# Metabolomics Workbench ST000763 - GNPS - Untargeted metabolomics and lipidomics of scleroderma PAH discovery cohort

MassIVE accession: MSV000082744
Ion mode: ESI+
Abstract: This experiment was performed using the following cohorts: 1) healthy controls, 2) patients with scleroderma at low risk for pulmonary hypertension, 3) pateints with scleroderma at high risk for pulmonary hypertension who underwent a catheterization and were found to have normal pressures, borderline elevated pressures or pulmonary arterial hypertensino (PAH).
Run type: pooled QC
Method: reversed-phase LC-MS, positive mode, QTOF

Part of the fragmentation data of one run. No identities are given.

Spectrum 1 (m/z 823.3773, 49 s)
407.1847 : 55
408.1843 : 79
409.1705 : 429
415.2120 : 15
416.2142 : 14
437.1934 : 999
438.1951 : 108
439.1983 : 71
453.1685 : 94
454.1694 : 53
455.1675 : 108
823.3759 : 740

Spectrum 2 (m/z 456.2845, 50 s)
59.0622 : 14
88.0781 : 14
88.1137 : 489
119.0868 : 28
156.1375 : 36
221.1434 : 12
233.1960 : 14
245.2256 : 11
256.3010 : 11
265.2088 : 14
269.2164 : 11
273.2198 : 12
279.2343 : 25
303.2320 : 15
321.2464 : 11
336.1886 : 11
361.3119 : 15
367.2952 : 18
375.3247 : 59
385.3106 : 58
393.3365 : 19
403.3204 : 147
421.3311 : 240
438.3431 : 11
439.2356 : 13
439.2542 : 17
439.3391 : 239
456.2870 : 999

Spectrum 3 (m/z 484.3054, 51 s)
69.0474 : 13
88.1139 : 339
100.1130 : 57
119.0883 : 10
133.0649 : 13
251.1236 : 13
251.1350 : 10
256.2999 : 20
273.2578 : 14
279.2310 : 17
283.1751 : 39
317.2518 : 11
319.2234 : 11
371.3243 : 21
385.3465 : 15
387.3202 : 16
389.3420 : 56
395.3275 : 18
403.3568 : 168
405.3434 : 12
413.3437 : 158
431.3104 : 15
431.3522 : 265
449.3613 : 221
466.3611 : 13
467.2208 : 15
467.3727 : 275
484.3058 : 999

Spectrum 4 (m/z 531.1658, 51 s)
117.1045 : 49
119.0835 : 36
133.0617 : 14
133.0897 : 20
256.2913 : 36
256.3038 : 18
257.3115 : 16
351.1200 : 19
351.1369 : 39
361.0712 : 23
397.0689 : 27
411.1740 : 69
437.2104 : 45
453.1555 : 29
469.1158 : 18
471.1202 : 22
471.1449 : 38
471.2029 : 37
474.1502 : 47
475.1368 : 25
475.1581 : 75
478.3915 : 30
489.1180 : 132
489.1431 : 33
495.9814 : 18
514.3911 : 14
514.4297 : 23
531.1677 : 999

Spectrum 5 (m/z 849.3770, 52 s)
119.0876 : 40
120.0899 : 24
135.0816 : 13
256.3027 : 21
281.1417 : 21
282.1524 : 15
398.1928 : 15
415.2112 : 166
416.2167 : 285
417.2179 : 300
418.2229 : 134
432.2368 : 22
432.2493 : 15
433.2416 : 79
434.2428 : 68
435.1759 : 962
435.2407 : 61
435.3123 : 13
437.1918 : 999
453.1677 : 36
642.2991 : 15
789.2591 : 11
789.3027 : 11
789.3680 : 15
849.3834 : 620

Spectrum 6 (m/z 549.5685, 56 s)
256.3005 : 999
257.3044 : 108
258.3059 : 54
549.5677 : 574

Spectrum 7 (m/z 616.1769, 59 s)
133.0862 : 9
177.1113 : 9
256.2995 : 795
257.3028 : 510
270.3169 : 27
271.3208 : 25
459.2781 : 29
465.1736 : 20
498.1485 : 10
512.5927 : 8
557.1614 : 100
599.2526 : 18
599.4333 : 29
616.1752 : 999

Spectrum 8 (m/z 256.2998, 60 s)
57.0733 : 55
58.0684 : 30
60.0836 : 85
71.0879 : 39
85.1026 : 21
256.2999 : 999

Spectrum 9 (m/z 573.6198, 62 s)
256.3000 : 999
257.3033 : 651
258.3065 : 286
270.3150 : 68
511.5946 : 22
573.6124 : 421

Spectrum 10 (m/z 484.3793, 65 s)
88.0769 : 15
88.1133 : 242
89.0607 : 54
133.0857 : 108
177.1120 : 61
221.1431 : 24
229.2142 : 24
256.2996 : 19
263.2380 : 17
273.2486 : 27
279.2307 : 25
291.2323 : 29
305.2479 : 16
315.2708 : 15
317.2429 : 20
319.2244 : 14
327.2015 : 280
371.3361 : 20
385.3448 : 30
389.3419 : 71
395.3364 : 31
397.2010 : 18
403.3581 : 306
413.3410 : 259
421.3660 : 62
431.3527 : 523
449.3636 : 473
467.3673 : 999

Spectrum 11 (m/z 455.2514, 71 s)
59.0638 : 451
88.0763 : 11
88.1136 : 15
119.0873 : 65
133.0702 : 11
223.1712 : 12
228.2275 : 15
228.2355 : 27
239.1459 : 9
257.3036 : 10
263.2386 : 13
279.1235 : 34
377.3363 : 12
391.3338 : 12
391.3527 : 50
395.3612 : 10
401.3210 : 20
401.3397 : 81
419.2478 : 29
419.3524 : 45
419.3793 : 12
420.3004 : 17
420.3314 : 17
437.3213 : 21
437.3500 : 21
437.3773 : 30
438.2397 : 17
455.2530 : 999

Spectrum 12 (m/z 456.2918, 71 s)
59.0644 : 78
60.0851 : 21
88.1156 : 45
98.0997 : 16
102.1298 : 17
119.0876 : 31
133.0646 : 18
156.1387 : 194
177.1173 : 12
217.1903 : 14
239.1513 : 33
251.2036 : 22
263.1280 : 28
279.2248 : 13
279.2413 : 13
397.2052 : 109
402.3509 : 10
403.3216 : 46
421.3123 : 18
421.3327 : 55
438.3792 : 8
439.2144 : 11
439.2432 : 8
439.2692 : 8
439.3321 : 13
439.3409 : 16
439.3607 : 24
456.2852 : 999

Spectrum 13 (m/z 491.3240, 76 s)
59.0620 : 5
104.1097 : 9
166.0608 : 19
184.0752 : 83
213.1628 : 6
215.1402 : 16
223.0524 : 56
241.0602 : 6
271.2071 : 11
279.1138 : 26
297.1219 : 9
303.2168 : 5
319.0459 : 21
335.1727 : 23
341.2431 : 7
343.2614 : 7
375.1113 : 100
377.2649 : 6
387.2672 : 12
391.2988 : 8
418.2182 : 12
430.3034 : 11
431.1724 : 266
431.2403 : 6
437.3292 : 11
455.3419 : 35
473.3575 : 77
491.3231 : 999

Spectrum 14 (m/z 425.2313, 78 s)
59.0661 : 34
83.0482 : 35
85.0300 : 72
99.0489 : 74
102.1278 : 72
105.0740 : 42
133.0655 : 999
135.0830 : 140
141.0970 : 132
177.1255 : 176
207.0634 : 72
233.1155 : 250
240.1517 : 71
249.1121 : 156
281.1287 : 129
291.1588 : 830
364.9717 : 57
365.1966 : 735
366.1834 : 85
369.1658 : 45
389.3444 : 58
390.2952 : 53
390.3137 : 41
407.3108 : 36
408.3539 : 36

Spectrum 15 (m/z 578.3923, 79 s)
104.1082 : 19
184.0739 : 100
451.1649 : 20
502.3291 : 66
520.3397 : 999
561.2735 : 20
578.3907 : 146

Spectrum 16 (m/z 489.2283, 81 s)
59.0637 : 218
99.0404 : 6
105.0721 : 28
119.0857 : 35
120.0880 : 26
133.0668 : 10
135.0784 : 23
136.0836 : 7
141.0921 : 6
177.1170 : 7
219.1703 : 8
249.1143 : 30
250.1145 : 21
281.1310 : 19
310.1725 : 14
324.2535 : 7
392.3438 : 10
416.2099 : 37
416.2251 : 17
418.3653 : 28
431.1775 : 38
436.3877 : 35
445.3700 : 8
454.3822 : 14
471.3067 : 6
472.2760 : 106
472.3414 : 8
489.2276 : 999

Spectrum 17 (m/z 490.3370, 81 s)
59.0635 : 20
88.0783 : 14
88.1138 : 999
431.1754 : 27
437.3302 : 13
473.3510 : 12
490.3364 : 916

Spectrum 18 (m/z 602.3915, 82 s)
104.1085 : 29
184.0752 : 68
479.1841 : 11
483.2440 : 15
526.3237 : 27
526.3444 : 19
540.2316 : 22
542.3103 : 39
542.3376 : 19
544.3356 : 999
602.3918 : 170

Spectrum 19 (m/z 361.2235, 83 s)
59.0637 : 17
68.9979 : 11
98.9839 : 25
105.0334 : 12
111.0080 : 103
129.0187 : 679
139.0028 : 143
157.0152 : 72
163.0757 : 126
164.0701 : 52
175.9698 : 18
185.0799 : 999
203.0863 : 26
208.1855 : 20
213.0718 : 79
221.1068 : 27
231.0882 : 72
234.1607 : 21
240.9838 : 65
240.9952 : 21
241.2692 : 21
259.1534 : 648
287.1493 : 73
301.0697 : 24
301.2068 : 24
326.2740 : 24
343.2321 : 59
361.2209 : 843

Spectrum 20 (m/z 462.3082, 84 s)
59.0635 : 171
60.0677 : 21
60.0836 : 119
134.0631 : 20
135.0774 : 17
185.0762 : 14
221.1499 : 25
223.1646 : 54
250.1199 : 29
251.1267 : 19
259.1570 : 25
273.0984 : 14
299.2526 : 24
311.1830 : 12
341.0186 : 27
371.1798 : 13
385.3089 : 23
399.3275 : 15
403.2388 : 64
409.3073 : 48
421.1914 : 18
427.3139 : 78
427.3293 : 14
431.1676 : 46
444.3438 : 36
445.1181 : 16
445.3342 : 146
462.3044 : 999

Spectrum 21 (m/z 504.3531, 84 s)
60.0828 : 21
88.1136 : 18
100.1139 : 29
101.1117 : 20
102.1289 : 999
135.0199 : 13
223.0508 : 13
315.2846 : 15
361.2835 : 15
362.2768 : 17
363.2820 : 98
403.2326 : 14
431.1323 : 28
445.2308 : 31
486.2915 : 27
486.4029 : 15
487.1961 : 76
487.2406 : 14
487.2773 : 16
487.3567 : 14
487.3801 : 15
504.3519 : 965

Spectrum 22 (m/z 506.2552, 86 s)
102.1287 : 34
103.1327 : 16
105.0708 : 169
119.0498 : 32
121.0657 : 12
209.1276 : 12
247.0954 : 17
249.1119 : 119
293.1004 : 25
365.2685 : 293
369.1698 : 121
383.1508 : 43
455.1798 : 20
489.2234 : 999

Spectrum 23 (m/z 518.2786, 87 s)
86.0980 : 18
104.1082 : 71
146.9821 : 127
313.2741 : 205
415.2222 : 16
459.2477 : 999
516.6722 : 14

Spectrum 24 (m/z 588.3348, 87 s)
88.1135 : 14
100.1139 : 78
119.0509 : 11
119.0881 : 38
133.0642 : 17
186.1599 : 42
369.1602 : 11
369.1761 : 16
415.1991 : 12
415.2196 : 11
421.3568 : 16
437.1909 : 31
489.2274 : 81
503.3598 : 13
515.1003 : 19
518.3134 : 25
519.3220 : 29
525.2910 : 10
543.2229 : 15
547.2849 : 16
553.4156 : 15
553.4920 : 15
571.2392 : 20
571.2725 : 79
571.3217 : 11
571.4086 : 18
571.4415 : 16
588.3298 : 999

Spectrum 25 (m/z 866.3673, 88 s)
329.1568 : 9
403.2346 : 39
425.2186 : 10
447.1651 : 7
498.1488 : 12
518.3197 : 25
521.1362 : 39
526.3030 : 11
550.1821 : 11
594.1660 : 90
638.1570 : 718
656.1636 : 44
681.4146 : 16
866.3647 : 999

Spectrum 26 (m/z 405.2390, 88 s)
111.0079 : 90
129.0185 : 426
130.0219 : 169
131.0234 : 233
139.0035 : 308
140.0050 : 130
141.0074 : 154
157.0128 : 247
158.0152 : 102
159.0168 : 121
185.0812 : 405
186.0842 : 320
187.0869 : 384
214.0769 : 103
215.0812 : 160
217.0334 : 87
219.0383 : 135
259.1526 : 143
260.1596 : 160
261.1609 : 318
271.1451 : 95
274.0988 : 149
275.1014 : 231
330.1642 : 231
331.1658 : 750
362.2275 : 111
363.2268 : 360
405.2370 : 999

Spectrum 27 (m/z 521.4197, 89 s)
104.1082 : 161
105.1106 : 54
124.9999 : 45
129.0553 : 31
184.0733 : 715
185.0769 : 199
338.2924 : 53
345.2827 : 29
391.3613 : 55
405.3695 : 29
457.4156 : 39
461.2494 : 162
462.2551 : 373
465.1846 : 99
467.3850 : 44
485.3958 : 70
503.3295 : 308
503.3843 : 41
503.4132 : 224
504.2574 : 51
521.4202 : 999

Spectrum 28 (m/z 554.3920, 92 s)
104.1078 : 29
184.0738 : 140
478.3293 : 82
496.3402 : 999
554.3917 : 139

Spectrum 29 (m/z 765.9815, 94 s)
104.1066 : 18
459.2488 : 213
460.2473 : 13
518.3201 : 999
519.3229 : 50
534.2953 : 12
765.9847 : 230

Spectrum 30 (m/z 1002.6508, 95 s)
104.1070 : 8
459.2484 : 11
496.3379 : 71
510.3537 : 7
518.3205 : 84
519.3199 : 8
534.2961 : 53
754.9837 : 9
910.5358 : 5
991.6669 : 248
992.6764 : 17
1002.6543 : 999

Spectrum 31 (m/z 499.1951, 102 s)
184.0741 : 7
205.0184 : 8
250.9862 : 20
393.1769 : 13
439.1670 : 9
457.1513 : 370
481.3428 : 5
497.6058 : 7
499.1990 : 999

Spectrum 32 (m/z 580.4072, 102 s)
104.1080 : 20
184.0731 : 107
497.0929 : 11
504.3441 : 55
522.3549 : 999
539.1376 : 16
580.4051 : 237

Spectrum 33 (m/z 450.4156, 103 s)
59.0633 : 17
60.0624 : 12
88.1131 : 656
100.1125 : 14
102.1315 : 12
239.1484 : 19
281.0480 : 15
367.1792 : 12
369.3087 : 8
377.0999 : 12
387.3271 : 36
390.1251 : 12
397.3028 : 12
414.3473 : 25
415.3213 : 29
433.1490 : 199
433.2467 : 21
433.3217 : 17
450.4156 : 999

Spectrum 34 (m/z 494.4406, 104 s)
86.0993 : 28
88.1133 : 479
125.0006 : 16
165.0288 : 16
181.0253 : 15
183.0426 : 25
229.0061 : 62
283.1672 : 19
434.2771 : 34
435.1675 : 108
435.2791 : 115
438.1641 : 17
459.3315 : 18
476.3809 : 23
477.2156 : 123
477.2967 : 21
494.4399 : 999

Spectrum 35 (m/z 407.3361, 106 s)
84.0792 : 130
88.1143 : 878
89.0596 : 207
89.1177 : 96
97.1049 : 80
133.0844 : 312
149.0243 : 136
155.0106 : 151
181.0936 : 27
195.1226 : 57
208.0522 : 117
221.1385 : 120
239.1502 : 872
253.2520 : 161
306.1817 : 319
324.1923 : 109
325.1486 : 37
325.2134 : 999
349.2440 : 151
389.3027 : 180
390.3046 : 60

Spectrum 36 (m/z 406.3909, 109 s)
84.0814 : 30
88.1130 : 999
131.0634 : 45
168.1448 : 17
195.1207 : 30
207.0387 : 19
223.0800 : 13
267.0012 : 21
281.0378 : 58
304.2126 : 45
305.2070 : 30
323.2039 : 16
323.2210 : 31
365.1986 : 158
371.0919 : 25
388.2865 : 43
389.1898 : 34
389.3070 : 34
406.3896 : 727

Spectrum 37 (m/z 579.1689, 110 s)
59.0648 : 150
88.1136 : 999
89.1181 : 216
117.0076 : 43
229.0082 : 71
230.0061 : 37
279.1191 : 92
355.2163 : 271
433.1445 : 119
435.1535 : 38
435.1770 : 121
436.1763 : 280
465.1603 : 88
480.3171 : 63
492.2358 : 77
519.1990 : 65
519.2998 : 101
523.1038 : 37
549.1588 : 254
561.3890 : 53
579.1697 : 451

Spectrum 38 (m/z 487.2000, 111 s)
88.1124 : 6
157.0626 : 5
219.0545 : 125
245.1483 : 6
275.1403 : 10
353.1277 : 83
406.3783 : 12
416.3656 : 5
428.2857 : 17
429.2487 : 7
434.3767 : 9
438.2345 : 10
469.3139 : 8
487.1997 : 999

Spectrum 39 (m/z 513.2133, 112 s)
184.0728 : 13
186.0775 : 11
250.9840 : 14
393.1797 : 20
457.1515 : 999
496.4062 : 13
513.2148 : 397

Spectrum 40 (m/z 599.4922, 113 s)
59.0634 : 27
184.0738 : 13
219.1756 : 13
319.1952 : 999
364.1888 : 13
470.2281 : 18
510.3548 : 11
511.3579 : 24
512.3632 : 80
526.2896 : 37
599.4937 : 196

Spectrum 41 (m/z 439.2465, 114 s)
107.0863 : 21
119.0853 : 20
133.0647 : 29
133.1023 : 10
135.0810 : 61
149.0955 : 12
157.1009 : 15
159.1175 : 20
161.1342 : 25
171.1193 : 17
177.1286 : 16
207.1029 : 64
263.1273 : 59
267.2880 : 15
305.1743 : 22
319.1951 : 999
320.1959 : 22
337.2072 : 11
379.2153 : 175
422.3563 : 42
439.2477 : 609

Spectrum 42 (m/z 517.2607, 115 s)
104.1108 : 68
105.1128 : 39
119.0858 : 272
133.0655 : 43
328.2917 : 102
334.2849 : 46
413.2553 : 85
414.2592 : 47
414.2787 : 51
457.2902 : 112
458.2954 : 999
499.3687 : 47
499.3914 : 112
502.3328 : 38
517.2593 : 818

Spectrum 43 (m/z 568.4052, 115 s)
104.1071 : 22
184.0734 : 116
492.3446 : 70
510.3554 : 999
568.4077 : 166

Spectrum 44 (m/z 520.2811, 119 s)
83.0504 : 15
133.0663 : 14
171.1160 : 25
175.0171 : 18
184.0747 : 16
227.0475 : 28
257.0603 : 29
283.1079 : 29
313.1217 : 246
369.1794 : 34
447.1923 : 418
503.2560 : 999
520.2825 : 164

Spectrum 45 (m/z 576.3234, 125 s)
88.1138 : 452
119.0861 : 163
133.0647 : 37
135.0824 : 6
235.1473 : 10
243.1023 : 7
263.1278 : 64
307.1153 : 18
397.2005 : 64
411.1804 : 31
433.1554 : 8
531.2739 : 388
574.4830 : 7
576.3221 : 999

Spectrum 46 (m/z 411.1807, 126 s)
59.0616 : 23
88.1117 : 32
89.0609 : 51
105.0716 : 39
111.0442 : 43
133.0653 : 597
133.0860 : 62
151.0735 : 30
177.1141 : 56
180.1743 : 36
208.1657 : 46
215.1067 : 38
243.0982 : 44
277.1065 : 23
296.1821 : 170
304.6971 : 98
308.1575 : 48
310.1680 : 310
327.0769 : 54
351.2018 : 25
351.2226 : 27
351.2506 : 31
371.2253 : 36
375.3132 : 32
393.3252 : 67
394.3568 : 41
394.3711 : 50
411.1792 : 999

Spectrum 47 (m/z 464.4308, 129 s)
57.0749 : 19
88.1137 : 826
155.0204 : 24
163.1472 : 11
171.1386 : 623
173.0204 : 13
175.1461 : 11
205.1572 : 31
223.1686 : 57
269.2278 : 26
292.2997 : 451
303.2056 : 34
310.3092 : 259
341.0226 : 12
343.0011 : 12
383.3365 : 25
390.2780 : 88
393.3044 : 13
401.3362 : 72
411.3218 : 35
417.3208 : 26
423.3323 : 31
429.3392 : 161
446.2864 : 58
446.3082 : 127
447.2319 : 23
447.3415 : 158
464.4291 : 999

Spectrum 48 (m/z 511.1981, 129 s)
104.1081 : 5
184.0745 : 22
185.0769 : 6
451.2945 : 6
455.1364 : 350
493.3463 : 16
511.1991 : 999

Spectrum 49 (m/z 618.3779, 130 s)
88.1135 : 545
119.0864 : 9
531.2758 : 29
558.4447 : 14
559.1683 : 9
616.4092 : 10
618.3771 : 999

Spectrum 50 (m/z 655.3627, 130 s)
123.0905 : 52
125.1069 : 119
279.2147 : 143
301.2101 : 115
399.2838 : 36
399.3055 : 23
532.2709 : 22
535.3074 : 71
535.4569 : 436
547.3548 : 23
553.2623 : 128
553.4501 : 30
553.4685 : 51
554.2551 : 69
554.4517 : 32
570.2131 : 32
570.2347 : 77
595.2484 : 24
595.3079 : 30
595.4231 : 22
595.4728 : 20
595.5161 : 249
613.5276 : 72
619.4238 : 66
637.3096 : 37
637.4140 : 20
638.3171 : 59
655.3643 : 999

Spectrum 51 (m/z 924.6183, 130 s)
195.1227 : 274
377.3242 : 504
377.3632 : 15
394.3530 : 999
531.2709 : 23
531.2875 : 13
548.3005 : 25
553.2606 : 31
847.6299 : 17
864.5942 : 31
924.6199 : 191
